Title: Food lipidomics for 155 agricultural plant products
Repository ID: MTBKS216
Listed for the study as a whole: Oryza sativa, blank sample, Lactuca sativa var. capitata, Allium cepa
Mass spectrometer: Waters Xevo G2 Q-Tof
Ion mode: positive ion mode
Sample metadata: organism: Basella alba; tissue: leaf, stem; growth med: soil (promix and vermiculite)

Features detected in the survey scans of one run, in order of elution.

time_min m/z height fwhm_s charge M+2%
2.10 1331.431 4.1e2 3 - -
2.10 893.488 1.5e3 3 - -
2.10 700.469 9.1e2 5 - -
2.10 998.313 8.8e2 3 - -
2.10 545.401 3.2e2 2 - -
2.11 998.572 1.2e3 4 - -
2.11 611.211 8.0e2 3 1 -
2.11 190.960 7.0e2 1 - -
2.11 995.826 6.3e2 2 - -
2.11 798.499 5.6e2 4 - -
2.11 757.477 4.1e2 4 - -
2.11 242.246 8.7e2 3 - -
2.11 674.430 5.6e2 2 - -
2.11 794.452 4.0e2 4 - -
2.11 336.324 1.6e3 4 - -
2.11 671.262 9.5e2 2 - -
2.11 585.423 6.8e2 4 - -
2.11 728.484 5.1e2 2 1 -
2.11 812.496 4.7e2 7 - -
2.12 760.483 1.3e3 16 1 -
2.12 794.468 8.7e2 2 - -
2.12 584.419 7.2e2 3 - -
2.12 610.216 7.1e2 1 - -
2.12 547.393 5.5e2 2 - -
2.12 300.290 4.8e2 1 - -
2.12 830.561 4.3e2 3 - -
2.12 747.430 1.5e3 4 1 -
2.12 1030.592 7.6e2 2 - -
2.12 111.093 7.0e2 4 - -
2.12 754.488 6.8e2 3 - -
2.12 803.535 6.6e2 4 - -
2.12 1373.094 5.3e2 2 - -
2.12 199.169 5.2e2 9 - -
2.12 692.393 4.3e2 3 - -
2.12 756.493 4.1e2 3 - -
2.12 585.416 3.8e2 5 - -
2.12 759.423 3.8e2 6 - -
2.12 260.211 3.7e2 4 - -
2.13 1371.756 1.6e3 2 1 -
2.13 147.932 9.0e2 11 - -
2.13 616.415 5.0e2 6 - -
2.13 858.568 5.0e2 3 - -
2.13 998.820 4.4e2 3 - -
2.13 321.219 3.8e2 2 - -
2.13 255.232 3.5e2 3 - -
2.13 793.473 1.7e3 6 - -
2.13 862.486 7.5e2 5 - -
2.13 761.495 5.6e2 4 1 -
2.13 769.485 3.5e2 3 - -
2.13 827.506 3.4e2 2 - -
2.14 286.224 7.1e2 5 - -
2.14 790.531 5.9e2 3 - -
2.14 784.490 4.5e2 5 - -
2.15 740.445 9.2e2 4 - -
2.16 787.504 1.1e3 5 - -
2.16 1372.460 8.6e2 2 - -
2.16 609.439 7.9e2 3 - -
2.16 783.500 6.8e2 4 - -
2.16 804.519 6.3e2 4 - -
2.16 179.068 5.9e2 5 - -
2.16 846.530 5.8e2 4 - -
2.16 741.458 5.6e2 4 - -
2.16 772.521 5.5e2 4 - -
2.16 900.543 5.2e2 3 - -
2.16 807.484 3.6e2 4 - -
2.16 824.551 1.1e3 3 - -
2.16 740.472 9.7e2 3 - -
2.16 861.476 8.6e2 3 - -
2.16 545.385 6.5e2 6 - -
2.16 842.567 5.3e2 3 1 -
2.16 527.369 5.1e2 4 - -
2.16 846.479 4.4e2 4 - -
2.16 776.508 4.3e2 3 - -
2.17 609.449 1.6e3 3 - -
2.17 352.322 8.6e2 5 - -
2.17 384.314 8.2e2 5 - -
2.17 375.266 6.9e2 3 - -
2.17 823.541 6.5e2 3 - -
2.17 184.076 5.8e2 4 - -
2.17 881.569 4.2e2 4 - -
2.18 845.492 1.3e3 7 - -
2.18 625.446 1.2e3 5 1 -
2.18 512.331 1.0e3 4 - -
2.18 171.150 7.9e2 9 - -
2.18 190.955 6.5e2 5 - -
2.18 770.461 5.8e2 6 - -
2.18 850.720 5.2e2 3 - -
2.18 828.504 4.8e2 7 - -
2.18 701.458 4.8e2 5 - -
2.18 527.383 4.3e2 2 - -
2.19 802.532 1.3e3 14 - -
2.19 352.319 9.1e2 6 - -
2.19 629.255 8.8e2 4 - -
2.19 624.433 8.4e2 4 - -
2.19 862.508 5.1e2 5 - -
2.19 393.277 4.7e2 5 - -
2.19 495.309 4.3e2 3 - -
2.20 717.416 1.5e3 3 - -
2.20 588.359 8.8e2 7 - -
2.20 714.488 7.3e2 4 - -
2.20 719.421 5.8e2 4 - -
2.20 726.476 5.3e2 5 - -
2.20 770.491 4.8e2 3 - -
2.20 213.185 3.3e2 5 - -
2.20 563.413 3.2e2 5 - -
2.21 633.407 7.8e2 7 - -
2.21 811.504 7.1e2 7 - -
2.21 170.130 6.8e2 11 - -
2.21 690.500 4.5e2 5 - -
2.21 828.526 3.5e2 5 - -
2.21 531.373 3.3e2 4 - -
2.23 179.072 4.2e2 5 - -
2.23 773.509 3.7e2 7 - -
2.23 691.245 3.6e2 4 - -
2.23 803.552 3.5e2 4 - -
2.24 602.428 1.5e3 14 - -
2.24 827.479 5.2e2 5 - -
2.24 803.538 3.4e2 5 - -
2.25 742.456 8.7e2 3 - -
2.25 747.420 6.1e2 8 - -
2.25 545.377 4.6e2 7 - -
2.25 678.471 3.2e2 4 - -
2.26 763.454 1.3e3 5 - -
2.26 786.517 5.6e2 9 - -
2.26 569.373 4.8e2 6 - -
2.26 812.497 4.0e2 5 - -
2.26 871.554 3.6e2 12 - -
2.27 255.234 5.7e2 4 - -
2.27 181.125 5.4e2 4 - -
2.27 820.514 5.2e2 7 - -
2.27 337.275 4.9e2 4 - -
2.27 826.501 4.2e2 4 - -
2.27 107.069 3.3e2 7 - -
2.27 355.283 8.6e2 5 - -
2.27 724.472 5.2e2 8 - -
2.27 705.483 3.9e2 8 - -
2.28 602.437 9.4e2 5 - -
2.28 841.560 4.5e2 5 - -
2.28 690.510 3.3e2 7 - -
2.30 185.118 9.7e2 5 - -
2.30 190.958 7.7e2 14 - -
2.30 583.406 6.2e2 7 - -
2.30 789.510 3.7e2 8 - -
2.30 650.443 3.5e2 7 - -
2.30 183.147 3.4e2 6 - -
2.30 1123.632 3.3e2 4 - -
2.31 660.472 5.4e2 7 - -
2.31 843.457 5.0e2 9 - -
2.31 992.561 4.3e2 6 - -
2.31 870.568 4.0e2 4 - -
2.31 373.305 3.8e2 4 - -
2.31 845.510 3.3e2 6 - -
2.33 259.193 1.3e3 5 - -
2.33 858.556 7.5e2 6 - -
2.33 870.551 4.9e2 9 - -
2.34 718.479 8.6e2 6 - -
2.34 147.933 8.6e2 25 - -
2.34 702.482 6.4e2 12 1 -
2.34 689.478 5.3e2 8 - -
2.34 843.569 4.3e2 4 - -
2.34 710.461 4.3e2 8 - -
2.34 300.294 3.9e2 6 - -
2.36 754.509 1.3e3 4 - -
2.36 616.398 6.2e2 5 - -
2.36 593.282 4.5e2 7 - -
2.36 715.464 3.8e2 9 - -
2.37 702.467 1.1e3 7 - -
2.37 986.603 8.2e2 9 - -
2.37 646.458 6.5e2 5 - -
2.39 617.427 1.6e3 6 - -
2.39 721.453 1.4e3 10 - -
2.39 619.439 1.1e3 10 - -
2.39 559.406 1.0e3 5 - -
2.40 580.401 1.1e3 6 - -
2.40 581.398 8.0e2 8 - -
2.40 560.398 5.1e2 4 - -
2.40 784.512 3.4e2 10 - -
2.43 784.478 4.9e2 8 - -
2.43 703.457 4.4e2 9 - -
2.43 169.125 3.9e2 10 - -
2.44 714.477 7.5e2 4 - -
2.44 623.408 5.8e2 5 - -
2.44 681.481 3.9e2 10 - -
2.46 737.476 4.6e2 5 - -
2.48 171.149 1.1e3 6 - -
2.49 285.220 6.5e2 11 - -
2.50 282.278 1.1e3 7 - -
2.50 814.522 5.8e2 20 1 -
2.50 618.438 5.7e2 8 - -
2.50 790.531 5.4e2 12 1 -
2.50 347.317 3.6e2 6 - -
2.51 696.479 1.0e3 6 - -
2.51 619.429 9.4e2 6 - -
2.51 550.375 8.6e2 3 - -
2.51 749.463 6.6e2 6 - -
2.51 219.172 5.4e2 7 - -
2.51 199.169 4.8e2 35 - -
2.51 491.356 4.3e2 10 - -
2.51 213.190 3.6e2 5 - -
2.53 706.501 5.3e2 8 - -
